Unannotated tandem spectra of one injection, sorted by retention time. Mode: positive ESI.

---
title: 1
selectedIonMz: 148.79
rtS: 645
mz: [72.82,115.35,116.52,120.61,129.71,130.70,133.42,134.44,138.54,148.79]
y: [4,2,100,1,9,6,3,43,12,39]

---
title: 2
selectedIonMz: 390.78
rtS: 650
mz: [112.51,148.85,149.58,166.63,180.80,258.68,260.32,277.87,278.64]
y: [3,100,2,52,2,2,20,3,72]

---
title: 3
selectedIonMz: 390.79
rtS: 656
mz: [112.42,120.80,148.87,166.64,259.78,260.48,277.74,278.65]
y: [4,1,100,48,7,14,2,73]

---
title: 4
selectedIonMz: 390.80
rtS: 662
mz: [112.54,148.86,166.65,180.39,259.64,260.50,277.81,278.62]
y: [3,100,49,1,9,14,1,64]

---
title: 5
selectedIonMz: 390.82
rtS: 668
mz: [112.45,120.86,148.91,165.54,166.67,180.53,259.77,260.48,277.65,278.61]
y: [6,2,100,2,51,5,6,19,2,83]

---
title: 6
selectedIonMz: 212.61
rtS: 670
mz: [82.43,98.63,110.86,134.96,149.26,180.75,193.72,194.82,204.67,212.86]
y: [54,29,27,14,83,39,51,85,15,100]

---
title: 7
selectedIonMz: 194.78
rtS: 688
mz: [88.12,132.82,134.53,153.04,161.54,162.41,166.59,176.85,179.53,180.53]
y: [14,13,15,24,63,88,35,58,100,40]

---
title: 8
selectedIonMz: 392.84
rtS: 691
mz: [148.87,149.84,166.62,167.71,260.51,261.52,278.60,279.53,280.80,336.22]
y: [81,56,44,35,13,32,43,100,19,8]

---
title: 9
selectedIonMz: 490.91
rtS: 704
mz: [248.87,266.48,283.88,376.22,378.59,394.74,409.39,416.12,472.36]
y: [13,100,5,1,72,3,2,7,14]

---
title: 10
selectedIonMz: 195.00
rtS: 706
mz: [130.84,132.44,162.58,164.21,174.68,176.46,177.26,179.65,180.34,194.90]
y: [5,4,100,8,7,9,4,10,38,29]

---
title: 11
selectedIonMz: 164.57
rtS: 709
mz: [104.57,117.43,120.44,131.47,132.63,133.51,146.79,149.49,150.35,164.83]
y: [18,17,11,19,100,56,18,25,49,12]

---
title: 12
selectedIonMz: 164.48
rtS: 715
mz: [89.42,94.84,117.66,119.53,131.62,132.61,133.43,148.74,149.54,150.39]
y: [35,35,48,63,73,100,52,34,24,78]

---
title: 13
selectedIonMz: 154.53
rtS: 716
mz: [94.83,96.69,98.83,112.61,121.82,126.64,135.29,136.71,140.38,149.57]
y: [42,18,6,21,37,38,8,84,100,58]

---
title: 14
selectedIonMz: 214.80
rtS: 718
mz: [126.49,130.48,154.86,157.44,186.54,196.45,200.46,201.34,202.81,214.79]
y: [24,16,52,82,21,61,38,96,16,100]

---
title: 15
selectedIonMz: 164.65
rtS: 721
mz: [117.60,119.41,120.57,124.76,131.34,132.59,146.48,149.61,150.46,164.68]
y: [10,8,41,11,10,50,13,27,100,67]

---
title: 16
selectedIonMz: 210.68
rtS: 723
mz: [126.56,148.85,150.89,154.63,164.68,177.72,178.56,192.71,196.54,210.91]
y: [29,81,18,37,46,14,16,100,29,50]

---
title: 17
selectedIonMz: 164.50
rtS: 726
mz: [94.67,104.70,117.37,120.45,131.65,132.64,133.61,149.40,150.43,164.78]
y: [12,14,14,39,61,100,20,57,62,54]

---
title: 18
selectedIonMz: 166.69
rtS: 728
mz: [94.84,104.63,108.68,119.84,120.87,134.67,138.76,148.72,152.10,166.73]
y: [9,51,9,20,11,46,15,100,26,65]

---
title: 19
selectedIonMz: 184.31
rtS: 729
mz: [68.90,126.71,151.72,154.75,155.69,156.65,165.69,166.75,170.34,184.69]
y: [8,20,7,23,100,34,9,60,10,23]

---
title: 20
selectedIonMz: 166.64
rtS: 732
mz: [104.72,119.65,133.80,134.51,138.90,148.68,149.68,152.50,164.82,166.83]
y: [29,59,24,40,44,33,21,60,21,100]

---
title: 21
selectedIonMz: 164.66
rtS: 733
mz: [100.71,101.85,120.35,131.79,132.70,133.67,146.87,149.45,150.50,164.79]
y: [4,7,16,8,100,24,25,18,68,10]

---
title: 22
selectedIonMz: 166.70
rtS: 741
mz: [104.80,119.73,132.55,134.51,138.25,147.29,148.85,150.72,152.44,166.65]
y: [38,100,11,76,20,42,54,13,35,16]

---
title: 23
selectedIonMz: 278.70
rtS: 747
mz: [116.67,134.00,148.80,166.71,188.81,204.56,218.91,246.41,263.57,279.00]
y: [4,7,36,11,6,100,7,2,19,41]

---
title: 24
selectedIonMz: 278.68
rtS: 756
mz: [148.86,166.69,202.81,204.48,215.68,232.71,260.79,263.24,264.63,278.68]
y: [48,15,6,100,8,7,22,12,15,11]

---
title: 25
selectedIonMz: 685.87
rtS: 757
mz: [238.76,284.76,299.21,357.00,358.30,359.42,428.72,429.65,430.74,677.21]
y: [11,24,15,12,16,30,58,100,33,23]

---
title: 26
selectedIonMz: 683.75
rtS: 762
mz: [284.32,294.77,298.54,340.73,354.37,358.38,389.90,428.71,460.63,650.43]
y: [4,6,8,10,5,63,3,100,5,5]

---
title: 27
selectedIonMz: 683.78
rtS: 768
mz: [298.37,312.73,342.20,354.72,358.47,372.33,428.69,454.98,488.56,675.38]
y: [4,5,5,17,64,7,100,4,4,7]

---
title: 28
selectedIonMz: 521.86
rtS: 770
mz: [333.58,350.43,365.14,395.19,395.85,408.56,409.64,442.69,476.48,504.82]
y: [71,21,28,32,64,24,100,44,20,25]

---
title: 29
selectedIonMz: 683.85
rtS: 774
mz: [284.18,340.77,354.80,356.31,358.46,428.70,446.44,488.43,566.29,664.82]
y: [7,9,22,7,57,100,6,8,7,5]

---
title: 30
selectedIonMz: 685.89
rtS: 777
mz: [268.80,355.90,357.54,358.54,359.43,360.46,428.71,429.82,430.64,651.63]
y: [9,15,7,15,31,25,56,100,30,8]

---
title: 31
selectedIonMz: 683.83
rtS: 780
mz: [237.94,284.46,294.73,324.86,354.66,356.99,357.85,358.48,372.31,428.70]
y: [4,4,5,4,6,4,10,52,11,100]

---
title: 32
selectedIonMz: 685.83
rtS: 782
mz: [298.55,354.69,355.65,356.94,358.39,359.61,360.51,428.69,429.77,430.78]
y: [7,12,18,11,18,30,14,61,100,35]

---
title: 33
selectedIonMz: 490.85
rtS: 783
mz: [228.58,266.48,378.65,381.97,392.47,395.96,409.56,410.46,454.98,482.30]
y: [5,14,100,5,4,7,8,3,7,10]

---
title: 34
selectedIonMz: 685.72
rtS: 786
mz: [354.77,355.70,358.39,359.42,360.41,428.76,429.73,430.66,461.37,489.81]
y: [11,5,28,19,6,36,100,28,5,7]

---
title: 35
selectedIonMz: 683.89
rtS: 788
mz: [266.86,268.79,281.01,340.88,341.92,354.82,357.13,358.44,428.70,460.46]
y: [3,3,3,4,7,12,5,28,100,5]

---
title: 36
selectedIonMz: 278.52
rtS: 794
mz: [148.47,160.66,166.41,204.11,204.87,232.84,250.63,260.36,261.88,263.42]
y: [18,25,9,10,9,17,25,30,11,100]

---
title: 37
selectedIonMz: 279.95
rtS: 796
mz: [148.95,166.51,167.70,204.24,205.65,260.44,261.66,265.38,278.24,279.97]
y: [97,74,43,100,51,82,93,29,22,20]

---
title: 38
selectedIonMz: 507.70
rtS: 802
mz: [367.82,371.10,434.52,452.01,471.40,484.77,487.67,491.67,498.55,507.98]
y: [17,21,100,20,16,15,26,50,22,49]

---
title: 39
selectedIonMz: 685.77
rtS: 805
mz: [354.76,355.76,356.73,358.49,359.60,360.52,372.49,428.71,429.78,430.80]
y: [10,9,8,26,14,10,13,67,100,38]

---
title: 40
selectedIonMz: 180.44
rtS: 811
mz: [88.65,95.83,104.91,134.67,147.70,148.55,152.70,154.78,162.72,166.70]
y: [20,8,50,7,6,3,36,4,100,6]

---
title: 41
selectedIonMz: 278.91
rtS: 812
mz: [111.68,148.77,166.54,204.47,222.59,243.09,250.66,260.65,264.31,278.68]
y: [6,33,23,100,3,3,7,10,53,42]

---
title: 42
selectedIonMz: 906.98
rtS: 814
mz: [280.89,298.35,324.91,341.94,354.73,355.58,358.35,359.48,428.75,429.74]
y: [8,14,7,7,27,7,31,7,100,41]

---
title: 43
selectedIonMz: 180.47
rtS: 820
mz: [94.87,104.72,134.89,135.73,144.84,149.48,152.62,161.64,162.77,165.89]
y: [8,14,5,5,7,6,7,8,100,6]

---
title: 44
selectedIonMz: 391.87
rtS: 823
mz: [112.01,112.69,148.86,149.88,166.66,259.37,260.36,277.79,278.61,279.45]
y: [2,3,100,2,52,4,28,2,85,2]

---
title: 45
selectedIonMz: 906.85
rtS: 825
mz: [266.88,325.15,342.47,354.71,358.38,428.73,429.67,502.68,862.47,888.33]
y: [6,6,5,29,45,100,18,10,5,5]

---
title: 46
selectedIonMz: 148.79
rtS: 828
mz: [89.86,104.78,116.50,120.73,129.66,130.63,132.91,134.28,148.77]
y: [2,3,100,1,9,15,4,52,61]

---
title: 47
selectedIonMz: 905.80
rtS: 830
mz: [298.33,324.86,344.55,354.68,358.33,428.65,488.53,502.71,736.43,823.98]
y: [18,40,8,41,93,100,17,8,6,6]

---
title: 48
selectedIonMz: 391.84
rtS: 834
mz: [112.51,148.88,149.77,162.81,166.65,258.44,259.65,260.42,277.68,278.62]
y: [3,100,3,3,48,3,7,34,4,97]

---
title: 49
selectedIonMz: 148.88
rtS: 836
mz: [72.76,84.72,104.72,105.77,114.18,115.95,116.59,129.90,134.35,148.75]
y: [5,4,5,8,5,11,100,11,54,35]

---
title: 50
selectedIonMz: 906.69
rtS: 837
mz: [284.51,342.25,354.87,357.60,358.45,359.31,428.65,429.75,502.86,818.12]
y: [6,8,32,6,27,7,100,26,11,5]

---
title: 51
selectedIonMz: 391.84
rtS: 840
mz: [112.35,148.88,162.80,166.64,167.75,259.56,260.44,278.62,279.65,330.80]
y: [5,93,1,40,2,9,36,100,2,1]

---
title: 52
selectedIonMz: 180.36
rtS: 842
mz: [80.14,122.79,124.90,147.91,148.71,149.39,162.59,165.14,165.85,174.44]
y: [8,30,11,15,13,23,100,23,8,18]

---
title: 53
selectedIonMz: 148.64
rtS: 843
mz: [42.78,84.85,102.54,116.42,120.86,129.81,130.77,133.69,134.53,148.74]
y: [4,4,2,100,2,10,2,9,35,38]

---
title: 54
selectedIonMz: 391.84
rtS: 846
mz: [112.50,148.90,150.03,166.64,180.70,257.79,259.15,260.32,277.50,278.65]
y: [6,100,2,41,2,2,3,32,2,72]

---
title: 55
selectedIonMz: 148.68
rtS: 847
mz: [84.93,104.44,116.54,120.75,129.64,130.69,134.37,148.78]
y: [4,2,100,3,6,10,33,52]

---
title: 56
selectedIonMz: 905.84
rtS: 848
mz: [280.74,284.72,298.54,324.91,342.25,354.67,358.32,372.48,428.71,502.71]
y: [8,5,9,8,5,37,44,5,100,7]

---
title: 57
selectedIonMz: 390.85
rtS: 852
mz: [112.47,148.86,163.16,166.64,180.67,258.52,259.46,260.35,278.09,278.70]
y: [5,100,3,54,1,3,1,15,11,62]

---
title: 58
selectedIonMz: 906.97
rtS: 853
mz: [324.92,340.71,354.71,357.53,358.43,359.46,372.35,428.70,429.74,888.79]
y: [5,4,12,3,17,4,4,100,15,3]

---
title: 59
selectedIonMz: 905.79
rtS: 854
mz: [284.59,324.82,340.89,342.15,354.72,356.75,358.23,414.62,428.74,502.75]
y: [9,6,12,6,48,7,39,4,100,11]

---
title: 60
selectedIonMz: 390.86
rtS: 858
mz: [112.48,148.06,148.86,166.66,180.44,259.09,260.34,278.01,278.67,381.50]
y: [4,1,100,48,2,2,18,8,70,2]

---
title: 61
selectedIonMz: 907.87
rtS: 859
mz: [284.47,298.49,354.76,355.74,357.86,358.47,359.47,428.68,429.69,430.68]
y: [17,19,36,27,11,39,11,100,84,25]

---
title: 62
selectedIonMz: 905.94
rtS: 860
mz: [266.87,294.57,298.49,325.03,340.72,342.42,354.81,358.39,368.85,428.69]
y: [4,4,9,12,7,5,19,39,4,100]

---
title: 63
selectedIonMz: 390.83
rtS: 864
mz: [112.58,147.97,148.87,162.75,166.64,216.51,259.35,260.28,278.62,318.62]
y: [4,1,100,2,50,1,2,21,80,1]

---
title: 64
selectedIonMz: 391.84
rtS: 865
mz: [112.46,120.96,148.86,166.66,180.68,259.78,260.44,261.55,278.61,279.76]
y: [6,2,100,55,2,5,31,2,88,2]

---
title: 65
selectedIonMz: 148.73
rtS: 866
mz: [72.82,87.78,111.79,115.79,116.54,129.69,130.67,133.76,134.49,148.78]
y: [6,4,1,4,100,14,2,3,29,13]

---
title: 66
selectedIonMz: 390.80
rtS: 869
mz: [112.57,148.20,148.85,162.75,166.00,166.66,259.64,260.44,277.66,278.63]
y: [2,2,100,1,3,42,4,11,2,76]

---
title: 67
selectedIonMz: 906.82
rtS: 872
mz: [284.52,298.45,324.97,354.79,355.91,358.32,359.39,428.74,429.74,502.59]
y: [7,11,11,20,5,45,4,100,17,5]

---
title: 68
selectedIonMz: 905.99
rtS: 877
mz: [265.00,298.39,324.96,342.21,354.66,356.29,358.22,386.45,428.69,502.66]
y: [9,15,12,10,50,7,52,6,100,13]

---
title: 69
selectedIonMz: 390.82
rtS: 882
mz: [112.14,148.87,149.59,162.92,165.81,166.67,258.16,260.38,277.98,278.65]
y: [3,100,2,1,1,58,2,22,3,76]

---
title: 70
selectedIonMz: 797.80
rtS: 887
mz: [614.57,623.90,700.17,748.01,765.71,770.05,778.92]
y: [100,31,12,54,69,48,26]

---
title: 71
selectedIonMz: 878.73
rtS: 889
mz: [415.17,596.49,715.79,778.06,784.97,821.98,845.87,856.39,864.32,878.78]
y: [83,62,35,25,90,48,38,58,82,100]

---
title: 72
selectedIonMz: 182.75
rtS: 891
mz: [98.69,105.08,126.62,153.96,154.66,164.91,167.15,182.79]
y: [1,1,12,4,100,4,2,12]

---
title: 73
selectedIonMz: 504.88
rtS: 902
mz: [299.78,376.84,450.92,459.96,464.57,468.43,469.05,475.95,486.80,505.00]
y: [43,46,62,37,97,56,100,44,48,61]

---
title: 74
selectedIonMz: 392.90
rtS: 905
mz: [148.88,149.85,150.78,166.66,167.66,260.41,261.33,278.69,279.67,392.97]
y: [100,61,9,50,22,43,38,76,80,9]

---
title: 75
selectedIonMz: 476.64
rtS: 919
mz: [335.13,348.44,353.29,364.65,368.82,379.82,380.68,382.60,455.36,476.81]
y: [100,20,37,32,35,28,33,23,21,42]

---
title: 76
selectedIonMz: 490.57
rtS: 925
mz: [171.43,266.48,346.76,358.75,378.65,380.71,386.49,409.65,464.97,471.96]
y: [18,86,12,11,100,13,13,22,11,19]

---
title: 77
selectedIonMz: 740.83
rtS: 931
mz: [568.92,574.75,590.92,654.42,658.70,702.92,705.43,708.58,729.24,740.92]
y: [70,29,40,88,23,45,27,99,100,32]

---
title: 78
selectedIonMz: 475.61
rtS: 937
mz: [334.83,335.54,350.69,352.21,362.81,366.50,379.59,380.52,394.34,475.94]
y: [46,38,29,100,71,44,87,40,46,29]

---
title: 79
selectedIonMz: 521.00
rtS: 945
mz: [283.72,292.87,310.33,407.76,473.89,477.51,492.57,493.78,502.82,521.05]
y: [59,65,76,51,86,100,100,57,48,56]

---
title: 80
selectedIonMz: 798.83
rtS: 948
mz: [354.98,650.72,711.02,714.57,749.63,763.06,766.01,788.09,798.45,799.19]
y: [23,28,35,52,16,13,9,10,100,41]

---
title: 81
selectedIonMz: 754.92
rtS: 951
mz: [280.15,454.87,643.07,658.89,660.04,674.10,705.36,721.29,725.70,754.94]
y: [20,17,84,100,18,30,49,28,29,24]

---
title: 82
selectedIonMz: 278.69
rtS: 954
mz: [148.86,166.44,204.32,233.81,235.43,252.66,263.29,270.22,274.26,278.78]
y: [58,37,100,23,10,8,22,26,15,42]

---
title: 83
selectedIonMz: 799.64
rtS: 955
mz: [294.90,408.85,598.37,604.68,641.79,655.60,767.14,768.31,782.23,799.36]
y: [79,15,38,100,22,59,56,42,50,46]

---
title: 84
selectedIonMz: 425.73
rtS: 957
mz: [239.23,318.93,369.52,394.12,405.27,408.90]
y: [96,53,100,63,57,14]

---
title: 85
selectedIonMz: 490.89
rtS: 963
mz: [266.55,298.24,375.75,378.03,378.80,394.46,409.17,410.33,413.01,424.36]
y: [56,7,8,21,100,13,13,15,13,7]

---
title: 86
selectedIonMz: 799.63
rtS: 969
mz: [463.68,502.38,599.06,687.10,714.77,730.60,743.36,771.38,785.74,799.25]
y: [18,38,34,34,36,18,22,29,16,100]

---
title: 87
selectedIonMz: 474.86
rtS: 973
mz: [334.53,348.49,352.19,362.74,365.71,366.37,379.86,380.49,394.31,474.79]
y: [100,16,95,42,21,35,41,36,54,33]

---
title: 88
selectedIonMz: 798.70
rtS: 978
mz: [635.56,660.07,738.76,769.87,783.50,798.97]
y: [52,4,7,38,10,100]

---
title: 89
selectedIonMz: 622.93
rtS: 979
mz: [256.39,371.19,377.58,387.49,471.26,520.72,540.38,560.99,576.52,622.69]
y: [15,100,15,33,29,32,29,22,11,26]

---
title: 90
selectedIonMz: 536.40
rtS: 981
mz: [258.33,312.75,357.82,500.94,503.74,513.36,518.59,524.65,530.21,536.08]
y: [27,40,30,100,46,94,26,24,24,65]

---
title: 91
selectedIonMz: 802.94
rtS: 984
mz: [261.63,394.61,668.91,692.84,766.17,766.90,770.62,777.94,787.61,803.10]
y: [37,20,24,54,24,19,24,19,33,100]

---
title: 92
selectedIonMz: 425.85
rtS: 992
mz: [238.85,313.92,314.87,339.55,368.79,372.77,393.82,396.32,406.52,408.88]
y: [24,14,18,27,76,17,18,28,35,100]

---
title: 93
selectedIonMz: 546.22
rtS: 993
mz: [287.28,316.79,407.09,418.13,434.34,449.25,490.83,528.42,536.35,545.97]
y: [69,77,67,77,54,58,66,53,100,57]

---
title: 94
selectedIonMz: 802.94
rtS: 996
mz: [493.10,534.12,559.81,567.62,617.77,634.13,755.92,760.08,789.22]
y: [26,20,69,100,42,58,35,34,14]

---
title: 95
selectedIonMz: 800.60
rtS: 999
mz: [330.61,504.58,656.69,660.52,669.07,685.70,719.50,764.88,798.92,800.96]
y: [35,24,40,25,31,60,38,25,100,80]

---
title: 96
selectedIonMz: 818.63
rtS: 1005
mz: [514.94,623.11,637.05,661.13,729.05,779.60,780.25,786.45,790.05,818.29]
y: [41,50,46,49,57,51,91,91,43,100]

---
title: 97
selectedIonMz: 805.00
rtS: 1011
mz: [293.87,412.93,414.02,430.26,646.84,701.02,735.92,754.44,755.54,805.14]
y: [5,97,100,2,3,4,5,4,8,4]

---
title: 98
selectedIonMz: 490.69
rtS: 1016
mz: [254.34,265.96,266.61,284.20,378.69,409.72,410.42,473.03,475.20,490.94]
y: [8,13,64,9,100,16,22,8,14,20]

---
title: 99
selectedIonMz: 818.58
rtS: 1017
mz: [426.94,539.91,558.92,590.74,704.75,771.46,774.76,780.03,800.84,803.11]
y: [70,62,73,98,31,17,58,32,85,100]

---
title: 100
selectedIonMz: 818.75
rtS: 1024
mz: [427.71,461.72,594.19,627.11,675.08,710.51,752.22,760.37,766.94,805.17]
y: [6,73,11,14,100,64,26,14,14,8]

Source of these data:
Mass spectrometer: LCQ Advantage
Preparation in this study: Culture extracts fractionated into seven fractions (A-G), each run in triplicate; LC-MS/MS on an LCQ Advantage ion trap.
Treatment: untreated
Run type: medium control
Study: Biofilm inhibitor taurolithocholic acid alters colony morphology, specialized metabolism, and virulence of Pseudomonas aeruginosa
